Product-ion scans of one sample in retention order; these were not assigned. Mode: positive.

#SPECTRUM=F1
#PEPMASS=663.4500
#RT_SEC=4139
"m/z","norm. int."
"607.5730","100"
"551.5744","16"
"644.9108","14"
"645.9489","12"
"608.3518","6"

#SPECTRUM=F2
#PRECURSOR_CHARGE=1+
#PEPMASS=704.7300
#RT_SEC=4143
"m/z","norm. int."
"686.9147","100"
"687.9287","68"
"668.9299","13"
"685.9558","12"
"648.8111","11"
"669.9893","9"
"646.9192","7"
"644.9631","6"
"563.7981","6"
"365.3594","5"
"184.1306","5"
"672.1025","5"
"672.9755","4"
"364.4161","4"

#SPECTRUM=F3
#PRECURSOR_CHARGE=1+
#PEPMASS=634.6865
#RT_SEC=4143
"m/z","norm. int."
"616.8726","100"
"606.8762","48"
"617.7844","37"
"615.8704","17"
"536.7449","17"
"522.8488","13"
"598.9891","11"
"576.7529","10"
"588.8356","10"
"599.9980","9"

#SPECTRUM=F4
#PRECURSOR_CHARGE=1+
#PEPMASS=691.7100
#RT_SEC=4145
"m/z","norm. int."
"673.9134","100"
"635.8666","48"
"672.9631","41"
"550.7851","38"
"674.9307","20"
"655.8975","13"
"578.8776","12"
"649.8586","7"
"662.9468","7"
"648.8979","6"
"654.9695","6"
"577.8403","6"
"664.0043","6"
"633.9575","6"
"644.9277","5"
"631.9330","5"
"633.1805","4"

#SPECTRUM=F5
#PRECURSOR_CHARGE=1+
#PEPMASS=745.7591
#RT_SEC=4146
"m/z","norm. int."
"727.9835","100"
"689.8680","81"
"604.7455","43"
"709.9346","10"
"727.0004","10"
"686.0370","7"
"687.9136","7"
"714.0199","6"
"729.0470","5"

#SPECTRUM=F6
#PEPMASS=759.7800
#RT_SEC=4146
"m/z","norm. int."
"184.0731","100"
"185.0769","13"
"741.7479","7"
"713.7499","5"

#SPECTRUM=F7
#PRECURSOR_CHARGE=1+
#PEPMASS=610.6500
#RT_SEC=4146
"m/z","norm. int."
"355.1763","100"
"356.2787","36"
"591.8547","36"
"592.8347","35"
"593.7477","7"
"281.1685","7"
"221.1860","6"
"577.3261","6"
"371.2595","5"

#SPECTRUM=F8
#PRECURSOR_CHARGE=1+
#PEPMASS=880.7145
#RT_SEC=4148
"m/z","norm. int."
"863.9785","100"
"863.2314","30"
"197.1603","17"
"824.9819","17"
"862.1948","16"
"846.0551","12"
"824.0874","11"
"713.5717","11"
"581.5338","9"
"637.7404","8"
"535.7430","7"
"585.8207","7"
"237.2777","6"
"739.9819","6"
"455.3481","5"
"693.6813","5"
"611.7996","5"
"571.6644","5"
"511.5221","4"
"821.0337","4"
"577.7638","4"

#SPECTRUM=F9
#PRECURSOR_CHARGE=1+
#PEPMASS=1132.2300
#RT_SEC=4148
"m/z","norm. int."
"580.6383","100"
"552.6065","99"
"566.6229","15"
"296.3297","4"

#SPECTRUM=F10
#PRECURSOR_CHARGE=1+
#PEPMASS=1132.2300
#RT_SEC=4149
"m/z","norm. int."
"580.8524","100"
"552.8408","92"
"566.8632","13"
"581.5750","5"

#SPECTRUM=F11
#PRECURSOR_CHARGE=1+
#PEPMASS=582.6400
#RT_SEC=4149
"m/z","norm. int."
"564.0699","100"
"325.6852","12"
"563.3109","10"
"324.6867","10"
"353.8334","7"
"352.7377","4"

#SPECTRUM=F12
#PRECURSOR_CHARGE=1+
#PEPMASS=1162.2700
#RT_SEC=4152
"m/z","norm. int."
"581.6418","100"
"580.6389","47"
"582.6453","47"

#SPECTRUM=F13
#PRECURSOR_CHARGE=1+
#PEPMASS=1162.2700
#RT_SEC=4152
"m/z","norm. int."
"581.8834","100"
"580.9814","54"
"582.8183","49"

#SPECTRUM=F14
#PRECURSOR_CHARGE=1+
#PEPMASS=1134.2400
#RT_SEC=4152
"m/z","norm. int."
"581.6413","100"
"553.6102","92"
"582.6448","52"
"552.6071","52"
"554.6135","48"
"580.6385","44"
"296.3306","30"
"297.3342","21"
"324.3617","7"
"563.6304","7"
"325.3651","5"
"535.5993","5"
"268.3001","5"
"564.6346","4"

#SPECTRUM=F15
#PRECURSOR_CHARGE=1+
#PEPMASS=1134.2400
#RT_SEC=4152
"m/z","norm. int."
"581.8547","100"
"553.8246","89"
"582.8196","53"
"580.8689","48"
"552.8265","47"
"554.8030","46"

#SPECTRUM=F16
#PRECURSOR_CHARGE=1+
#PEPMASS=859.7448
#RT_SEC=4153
"m/z","norm. int."
"184.0730","100"
"185.0776","8"
"123.1158","5"
"799.7762","4"
"125.0003","4"

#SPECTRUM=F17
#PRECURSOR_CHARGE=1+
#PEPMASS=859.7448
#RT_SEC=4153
"m/z","norm. int."
"842.0822","100"
"841.1305","35"
"802.0775","23"
"800.0320","17"
"842.9824","12"
"674.9210","12"
"803.9113","12"
"824.1282","11"
"184.1800","9"
"803.0463","8"
"828.1962","7"
"719.0074","6"
"603.7894","6"
"727.9562","6"
"814.1515","5"
"786.0980","5"
"812.1610","5"
"799.0521","5"
"783.9468","5"
"744.0896","5"
"827.2198","5"
"830.0439","4"
"831.2124","4"
"560.8774","4"
"798.0983","4"
"633.8509","4"
"741.8922","4"

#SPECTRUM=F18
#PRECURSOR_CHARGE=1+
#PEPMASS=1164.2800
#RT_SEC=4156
"m/z","norm. int."
"582.6450","100"
"581.6417","75"
"583.6486","70"
"580.6381","19"
"584.6509","17"

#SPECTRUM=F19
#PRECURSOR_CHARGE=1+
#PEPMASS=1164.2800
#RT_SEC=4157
"m/z","norm. int."
"582.8430","100"
"581.8364","65"
"583.8243","63"
"584.8204","19"
"580.8476","17"

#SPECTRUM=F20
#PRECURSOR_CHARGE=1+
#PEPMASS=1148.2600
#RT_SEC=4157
"m/z","norm. int."
"581.8553","100"
"567.8630","93"
"582.8506","51"
"568.8497","48"
"566.8257","47"
"580.8612","45"

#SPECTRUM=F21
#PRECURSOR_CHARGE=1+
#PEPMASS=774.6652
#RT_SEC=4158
"m/z","norm. int."
"580.8390","100"
"756.9626","22"
"755.9734","14"
"757.9008","5"
"184.0523","4"

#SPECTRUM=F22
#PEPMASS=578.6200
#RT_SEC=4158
"m/z","norm. int."
"578.6204","100"
"270.3171","3"
"134.1177","3"
"172.1240","3"
"106.9249","3"
"519.9536","3"
"458.0623","3"
"118.1258","3"
"172.9766","3"
"254.7682","2"
"143.1594","2"
"394.0496","2"
"410.0675","2"
"196.1726","2"
"169.1907","2"

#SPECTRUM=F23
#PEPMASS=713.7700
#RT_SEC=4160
"m/z","norm. int."
"582.6452","100"
"581.6416","49"
"132.1381","20"
"580.6381","8"
"133.1415","6"

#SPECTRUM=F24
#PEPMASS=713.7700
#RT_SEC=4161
"m/z","norm. int."
"581.9027","100"
"582.8627","82"
"580.9240","19"
"583.7441","6"

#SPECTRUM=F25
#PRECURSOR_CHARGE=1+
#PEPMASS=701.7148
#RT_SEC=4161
"m/z","norm. int."
"683.9321","100"
"583.8564","30"
"582.8700","17"
"584.8722","11"
"682.9561","10"
"645.9456","10"
"665.9029","9"
"407.4582","8"
"643.9023","8"
"449.6813","8"
"421.4711","7"
"281.3490","6"
"561.7929","6"
"533.7092","6"
"656.0972","6"
"519.6800","6"
"491.5977","6"
"684.8434","6"
"617.8040","6"
"575.7548","5"
"603.9128","5"
"505.7678","5"
"581.9012","5"
"631.8517","5"
"589.8511","5"
"253.3098","5"
"547.6484","4"
"641.9337","4"

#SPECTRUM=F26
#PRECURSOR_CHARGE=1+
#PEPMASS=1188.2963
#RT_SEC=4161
"m/z","norm. int."
"608.8429","100"
"580.8364","76"
"607.8405","13"
"581.8430","11"
"606.8827","6"
"582.8405","6"

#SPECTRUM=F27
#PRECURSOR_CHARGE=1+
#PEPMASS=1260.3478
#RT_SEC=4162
"m/z","norm. int."
"680.7250","100"
"580.6390","50"
"679.7120","16"
"323.3298","13"
"324.3338","11"
"678.7151","8"
"624.6508","8"
"356.3857","7"
"234.1250","6"
"445.2466","6"
"326.3477","6"
"518.5175","6"
"206.7958","6"
"355.3754","6"
"631.7020","6"
"451.3861","6"
"789.6868","6"
"102.1118","6"
"1182.1199","5"
"626.6378","5"
"228.9561","5"
"310.8869","5"
"1219.2649","5"
"349.1179","5"
"215.8608","5"
"118.1040","5"
"98.0901","5"
"541.4003","5"

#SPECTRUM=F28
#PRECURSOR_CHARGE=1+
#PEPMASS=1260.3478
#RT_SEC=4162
"m/z","norm. int."
"680.9427","100"
"580.8435","25"
"679.9533","23"
"678.9447","11"

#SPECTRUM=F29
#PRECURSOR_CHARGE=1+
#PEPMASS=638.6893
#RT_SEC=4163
"m/z","norm. int."
"356.3877","100"
"298.3106","77"
"329.3592","75"
"352.3920","62"
"283.2660","48"
"620.6851","44"
"296.3322","44"
"328.3573","43"
"282.3148","39"
"300.3248","38"
"450.1309","33"
"97.1013","32"
"402.8247","28"
"357.3911","28"
"162.9596","26"
"472.1450","26"
"280.7350","24"
"184.0733","24"
"309.7513","24"
"297.2319","24"
"604.1978","24"
"260.2124","22"
"155.8810","22"
"170.9704","20"

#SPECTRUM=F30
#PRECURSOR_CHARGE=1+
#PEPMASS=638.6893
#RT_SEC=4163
"m/z","norm. int."
"620.9005","100"
"329.6723","31"
"621.8380","29"
"620.0958","23"
"354.6859","19"
"577.9448","19"
"259.2850","18"
"582.7739","12"
"410.6691","12"
"579.0194","11"
"315.7545","11"
"590.8091","10"
"550.7853","10"
"358.6765","10"
"594.7390","9"
"593.8276","8"
"563.7437","7"
"602.8838","7"
"548.8214","7"
"592.8475","7"
"603.7187","7"
"526.7456","6"
"580.6602","6"
"341.6791","6"
"480.6700","6"
"567.7981","6"
"592.0901","5"
"484.6727","5"

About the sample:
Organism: Homo sapiens
Mass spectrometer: LTQ Orbitrap Velos
Time: 0 h
Treatment: icMERS-CoV infection
Material: primary human airway epithelial cells
Method: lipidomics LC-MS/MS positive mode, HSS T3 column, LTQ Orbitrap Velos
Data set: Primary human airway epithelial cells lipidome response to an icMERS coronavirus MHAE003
